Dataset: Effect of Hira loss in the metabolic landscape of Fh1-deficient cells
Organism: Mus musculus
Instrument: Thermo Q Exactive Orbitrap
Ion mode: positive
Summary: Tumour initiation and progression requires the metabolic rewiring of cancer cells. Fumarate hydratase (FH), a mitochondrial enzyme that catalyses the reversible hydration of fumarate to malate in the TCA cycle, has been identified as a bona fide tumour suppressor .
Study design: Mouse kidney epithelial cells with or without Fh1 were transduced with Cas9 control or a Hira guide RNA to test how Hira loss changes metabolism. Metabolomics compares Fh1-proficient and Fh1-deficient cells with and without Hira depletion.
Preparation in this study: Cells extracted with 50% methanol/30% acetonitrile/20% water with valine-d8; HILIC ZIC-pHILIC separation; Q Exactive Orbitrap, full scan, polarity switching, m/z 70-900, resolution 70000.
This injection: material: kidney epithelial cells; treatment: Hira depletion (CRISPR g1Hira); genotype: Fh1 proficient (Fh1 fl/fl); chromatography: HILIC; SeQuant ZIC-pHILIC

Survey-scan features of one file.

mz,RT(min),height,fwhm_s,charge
104.071,12.05,3.7e6,10,-
112.087,12.09,2.8e6,7,-
144.982,12.18,3.6e6,324,1
104.071,12.20,4.8e6,10,-
112.087,12.20,3.8e6,10,-
124.087,12.20,3.6e6,17,-
130.050,12.20,2.9e6,52,-
242.642,12.32,3.7e6,10,2
405.009,12.36,3.2e6,9,1
104.070,12.38,6.4e6,19,1
83.060,12.38,5.8e6,23,-
584.088,12.38,4.6e6,9,1
79.021,12.38,3.3e6,14,-
422.035,12.38,3.0e6,8,1
101.071,12.53,9.1e6,10,-
508.002,12.65,2.0e7,16,1
212.106,12.67,3.1e6,222,-
101.071,12.71,1.4e7,9,-
194.084,12.71,9.1e6,256,-
83.060,12.71,6.8e6,19,-
112.087,12.71,6.3e6,58,-
79.021,12.71,4.2e6,13,-
212.084,12.71,3.2e6,217,-
90.091,12.71,2.9e6,120,-
203.150,12.77,6.2e6,13,1
101.071,12.84,1.3e7,20,-
104.070,12.84,8.2e6,19,-
95.060,12.84,4.6e6,72,-
79.021,12.84,3.9e6,14,-
124.087,12.84,3.8e6,21,-
88.076,12.84,2.8e6,44,-
137.071,12.96,6.4e6,4,-
137.071,13.10,3.6e7,13,1
613.158,13.10,3.0e6,9,1
101.071,13.11,8.0e6,30,-
83.060,13.11,4.1e6,7,-
263.087,13.21,3.5e6,8,1
124.087,13.21,3.4e6,20,-
83.060,13.23,4.3e6,10,-
112.087,13.31,4.8e6,9,-
189.160,13.35,5.6e6,12,1
112.087,13.48,4.7e6,11,-
124.087,13.50,3.0e6,13,-
101.071,13.68,1.1e7,22,-
104.070,13.68,8.3e6,60,1
112.087,13.68,6.9e6,26,-
83.060,13.68,5.6e6,43,-
95.060,13.68,4.4e6,40,-
79.021,13.68,3.7e6,14,-
104.071,13.93,6.1e6,23,-
124.087,13.93,2.9e6,13,-
101.071,14.13,8.4e6,40,-
124.087,14.13,2.9e6,14,-
79.021,14.13,2.9e6,6,-
246.181,14.15,9.0e6,12,1
112.087,14.24,5.6e6,15,-
112.087,14.44,4.5e6,5,-
83.060,14.46,3.2e6,8,-
112.087,14.55,4.7e6,6,-
95.060,14.57,3.2e6,22,-
104.070,14.67,8.6e6,12,-
423.182,14.67,5.3e6,43,1
124.087,14.67,3.2e6,16,-
147.113,14.69,3.5e7,11,1
358.200,14.69,1.3e7,11,1
130.086,14.69,1.2e7,11,1
101.071,14.69,9.7e6,25,-
112.087,14.69,7.9e6,9,1
83.060,14.69,4.9e6,11,-
95.060,14.69,4.7e6,7,-
104.070,14.77,6.2e6,7,-
83.060,14.77,3.5e6,18,-
104.070,14.87,6.1e6,11,-
95.060,14.89,3.5e6,6,-
386.206,15.00,1.2e7,13,1
175.119,15.02,1.6e8,14,1
112.087,15.06,8.5e6,6,-
104.071,15.06,8.0e6,11,-
95.060,15.06,5.3e6,9,-
83.060,15.06,4.8e6,7,-
79.021,15.06,3.9e6,26,-
124.087,15.06,3.0e6,30,-
79.021,15.18,3.4e6,4,-
104.071,15.20,7.4e6,7,-
83.060,15.24,3.5e6,46,-
104.071,15.37,5.9e6,9,-
112.087,15.49,5.2e6,6,-
104.071,15.53,5.8e6,7,-
95.060,15.61,3.9e6,34,-
104.071,15.63,6.8e6,7,-
79.021,15.70,3.2e6,44,-
112.087,15.72,6.6e6,19,-
331.001,15.84,5.2e6,338,-
112.087,15.94,6.3e6,5,-
104.071,16.00,7.7e6,26,-
83.060,16.00,3.2e6,8,-
112.087,16.13,8.5e6,39,-
101.071,16.13,8.2e6,30,-
104.071,16.13,7.8e6,14,-
95.060,16.13,5.3e6,19,-
79.021,16.13,4.4e6,20,-
83.060,16.13,3.9e6,16,-
327.008,16.27,1.8e7,331,-
95.060,16.27,4.7e6,14,-
199.169,16.27,3.2e6,301,1
304.248,16.29,5.2e6,251,-
329.004,16.39,1.7e7,338,-
104.071,16.39,5.8e6,12,-
79.021,16.39,3.8e6,11,-
83.060,16.39,2.8e6,42,-
101.071,16.46,4.8e6,9,-
250.051,16.50,4.8e6,21,1
234.077,16.52,2.5e7,56,1
146.165,16.54,1.8e7,22,1
95.060,16.58,3.8e6,18,-
79.021,16.58,3.2e6,9,-
212.033,16.68,7.3e6,16,-
106.972,16.68,3.3e6,5,-
128.948,16.68,3.2e6,7,-
128.953,16.76,4.8e8,18,1
234.918,16.76,1.2e8,16,-
274.910,16.76,8.7e7,16,1
340.882,16.76,3.8e7,14,1
380.874,16.76,2.4e7,14,1
252.928,16.76,1.9e7,16,1
446.846,16.76,1.8e7,14,1
424.864,16.76,1.8e7,14,1
526.883,16.76,1.5e7,14,1
208.938,16.76,1.3e7,16,-
486.838,16.76,9.8e6,14,1
552.810,16.76,9.7e6,14,1
592.829,16.76,6.9e6,13,1
358.892,16.76,6.5e6,14,-
530.828,16.76,6.0e6,11,1
676.811,16.76,5.6e6,13,1
614.811,16.76,4.8e6,11,-
636.792,16.76,4.6e6,11,1
822.793,16.76,4.4e6,11,-
420.867,16.76,4.0e6,13,-
658.774,16.76,3.9e6,11,1
592.802,16.76,3.4e6,13,1
168.946,16.77,8.7e7,17,1
318.900,16.77,5.1e7,16,1
296.918,16.77,3.4e7,16,1
402.882,16.77,2.6e7,14,1
380.900,16.77,2.1e7,15,1
464.883,16.77,1.7e7,14,1
486.864,16.77,1.5e7,14,1
632.847,16.77,1.1e7,14,1
570.847,16.77,1.1e7,14,1
716.829,16.77,1.0e7,11,1
654.829,16.77,8.6e6,13,1
508.847,16.77,8.2e6,14,1
800.811,16.77,7.8e6,11,1
314.902,16.77,7.2e6,14,-
610.865,16.77,6.4e6,14,1
738.811,16.77,5.8e6,10,1
358.918,16.77,4.9e6,16,-
106.972,16.77,4.7e6,6,-
778.829,16.77,3.8e6,13,1
442.900,16.77,3.3e6,14,1
548.865,16.79,1.4e7,14,-
212.936,16.79,7.6e6,17,-
694.847,16.79,6.6e6,11,1
884.793,16.79,4.9e6,11,1
105.042,16.79,3.9e6,17,-
698.793,16.79,3.8e6,14,1
274.935,16.79,3.8e6,16,1
128.948,16.79,3.2e6,16,-
128.957,16.79,2.9e6,16,-
235.921,16.81,3.1e6,16,-
78.956,16.87,6.6e6,5,-
396.848,16.91,6.1e6,9,1
542.857,16.91,4.4e6,8,1
564.839,16.91,3.4e6,9,1
462.820,16.91,3.3e6,9,-
440.838,16.91,3.2e6,9,-
250.891,16.93,3.1e7,10,1
290.884,16.93,2.1e7,9,1
334.874,16.93,1.2e7,9,1
356.855,16.93,8.8e6,9,1
312.892,16.93,7.1e6,10,1
396.874,16.93,5.2e6,9,1
268.902,16.93,5.2e6,10,-
418.856,16.93,5.2e6,9,1
480.856,16.93,4.3e6,10,1
502.838,16.93,3.3e6,9,-
224.912,16.93,3.1e6,10,-
184.920,16.95,2.4e7,11,1
228.910,16.95,2.8e6,10,-
144.927,16.97,1.1e8,12,1
306.858,16.97,7.5e6,9,1
350.848,16.97,5.0e6,8,1
372.829,16.97,3.5e6,9,-
412.822,16.97,3.0e6,8,-
328.866,16.97,2.8e6,9,-
78.956,16.99,1.3e7,12,-
266.865,16.99,1.3e7,9,1
200.894,16.99,9.2e6,10,-
160.901,17.00,3.4e7,10,1
282.839,17.00,3.6e6,9,-
176.875,17.02,4.2e6,9,-
94.930,17.04,5.9e6,10,-
101.071,17.06,3.7e6,12,-
79.021,17.06,3.4e6,29,-
79.021,17.14,2.9e6,7,-
250.051,17.16,2.3e7,39,1
101.071,17.28,3.8e6,6,-
101.071,17.36,4.1e6,5,-
104.071,17.42,3.5e6,20,-
146.165,17.53,2.1e7,127,-
112.087,17.53,9.7e6,50,1
101.071,17.53,7.4e6,11,1
95.060,17.53,6.2e6,25,1
104.071,17.53,5.9e6,6,-
79.021,17.53,5.5e6,31,-
83.060,17.53,3.5e6,18,-
88.076,17.53,3.0e6,36,-
101.071,17.61,4.3e6,7,-
95.060,17.73,3.2e6,6,-
101.071,17.75,4.0e6,8,-
104.071,17.77,3.3e6,18,-
101.071,17.81,4.0e6,8,-
95.060,17.97,3.6e6,28,-
112.087,18.09,6.2e6,24,-
79.021,18.09,3.9e6,35,-
104.071,18.09,3.8e6,9,-
234.077,18.13,3.3e7,163,1
112.087,18.28,6.5e6,8,-
101.071,18.28,4.9e6,25,-
271.143,18.38,1.0e7,22,-
104.071,18.46,3.2e6,5,-
112.087,18.48,5.5e6,7,-
79.021,18.52,3.5e6,13,-
104.071,18.64,5.8e6,11,-
112.087,18.66,8.5e6,22,-
101.071,18.66,5.5e6,11,-
79.021,18.66,5.0e6,17,-
95.060,18.66,4.7e6,50,-
104.071,18.70,3.7e6,7,-
104.070,18.93,3.5e6,5,-
112.087,18.95,5.9e6,17,-
104.071,19.15,4.3e6,19,-
101.071,19.15,4.0e6,7,-
79.021,19.15,4.0e6,31,1
112.087,19.29,5.1e6,9,-
104.070,19.31,3.8e6,19,-
95.060,19.31,2.9e6,15,-
445.164,19.40,5.7e6,124,-
423.182,19.46,3.9e6,74,1
112.087,19.48,4.8e6,15,-
79.021,19.48,4.4e6,6,-
101.071,19.48,3.1e6,19,-
79.021,19.50,3.6e6,17,-
79.021,19.62,3.4e6,5,-
104.070,19.62,3.1e6,7,-
146.165,19.64,4.7e6,22,-
112.087,19.66,4.2e6,7,-
79.021,19.80,5.5e6,11,-
104.070,19.82,5.0e6,12,-
112.087,19.82,5.0e6,11,-
101.071,19.82,3.7e6,14,-
95.060,19.82,3.1e6,21,-
79.021,19.86,3.6e6,5,1
79.021,20.05,4.2e6,14,-
79.021,20.19,4.7e6,11,-
104.070,20.19,2.9e6,6,-
79.021,20.37,3.8e6,8,-
112.087,20.49,4.3e6,5,-
423.182,20.49,3.6e6,33,-
104.070,20.57,4.1e6,11,-
95.060,20.57,3.7e6,7,1
112.087,20.59,6.4e6,11,-
101.071,20.59,3.4e6,8,-
79.021,20.69,4.0e6,24,-
212.095,20.71,4.2e8,59,1
194.084,20.71,9.7e6,64,1
146.165,20.71,9.3e6,55,1
304.248,20.71,7.6e6,263,1
199.169,20.71,5.0e6,273,1
287.221,20.71,3.0e6,259,1
112.087,20.80,7.2e6,21,-
101.071,20.80,4.4e6,22,-
276.195,20.96,3.9e6,33,1
83.060,21.12,3.0e6,9,-
95.060,21.24,5.5e6,126,-
104.071,21.24,5.4e6,151,-
101.071,21.24,5.3e6,29,-
79.021,21.24,3.6e6,29,-
101.071,21.51,5.6e6,12,-
79.021,21.51,3.1e6,22,-
101.071,21.65,5.5e6,6,-
144.982,21.81,6.5e6,100,-
124.087,21.81,3.4e6,7,-
124.087,22.24,3.0e6,7,-
143.081,22.57,4.0e6,81,-
83.060,22.73,6.4e6,98,-
146.165,22.73,4.5e6,47,-
144.982,23.18,5.8e6,77,-
143.081,23.18,5.4e6,44,-
104.071,23.20,3.8e6,7,-
143.081,23.56,4.4e6,14,-
95.060,23.56,4.0e6,67,-
101.071,23.83,1.2e7,115,-
143.081,23.85,4.8e6,19,-
104.071,23.87,5.3e6,47,-
95.060,23.87,4.6e6,9,-
79.021,23.87,3.0e6,37,-
83.060,23.99,7.1e6,112,-
146.165,24.13,4.0e6,63,-
95.060,24.27,3.8e6,27,-
104.071,24.33,5.2e6,22,-
146.165,24.33,3.6e6,20,-
104.071,24.74,4.8e6,22,-
143.081,24.86,4.9e6,58,-
104.071,24.86,4.7e6,11,-
95.060,24.86,3.6e6,15,-
